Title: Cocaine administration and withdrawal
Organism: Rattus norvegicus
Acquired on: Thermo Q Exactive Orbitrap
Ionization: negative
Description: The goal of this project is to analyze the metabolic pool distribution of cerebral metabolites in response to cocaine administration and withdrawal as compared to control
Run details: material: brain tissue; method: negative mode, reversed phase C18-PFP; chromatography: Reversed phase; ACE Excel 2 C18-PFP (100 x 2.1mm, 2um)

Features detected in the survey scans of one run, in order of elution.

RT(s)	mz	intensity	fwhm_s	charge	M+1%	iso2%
33	205.0	3.6e4	2	1	10	-
33	191.0	1.0e4	2	1	22	-
33	237.0	8.1e3	2	-	-	-
33	276.1	6.4e3	2	-	-	-
33	404.2	6.3e3	2	1	25	-
34	579.0	1.1e4	3	1	17	-
34	304.1	7.6e3	2	-	-	-
34	303.1	1.7e4	4	-	-	-
35	236.1	6.6e3	2	-	-	-
35	319.0	2.6e4	3	-	-	-
35	560.1	1.3e4	2	-	-	-
35	538.3	9.9e3	3	-	-	-
35	85.1	3.3e4	2	-	-	-
35	562.1	2.8e4	2	-	-	-
35	518.9	2.7e4	4	-	-	-
35	417.0	2.5e4	2	-	-	-
35	488.2	1.6e4	3	-	-	-
35	153.0	1.3e4	2	-	-	-
35	514.9	1.0e4	3	-	-	-
35	169.0	6.4e3	4	-	-	-
35	456.8	6.2e3	2	-	-	-
35	209.0	5.7e3	3	-	-	-
36	552.6	3.7e4	1	-	-	-
36	586.6	3.7e4	1	-	-	-
36	472.0	3.4e4	2	1	24	-
36	538.7	2.4e4	4	-	-	-
36	294.9	2.2e4	2	-	-	-
36	484.8	1.8e4	3	-	-	-
36	199.1	1.4e4	3	-	-	-
36	424.7	1.4e4	2	-	-	-
36	231.1	1.3e4	2	-	-	-
36	143.1	1.3e4	3	-	-	-
36	625.9	9.3e3	2	-	-	-
36	490.6	9.1e3	2	-	-	-
36	586.2	7.6e3	4	-	-	-
36	229.1	2.7e4	2	-	-	-
36	593.6	1.7e4	3	-	-	-
36	326.9	1.7e4	2	-	-	-
36	401.1	1.7e4	2	-	-	-
36	534.9	1.3e4	2	-	-	-
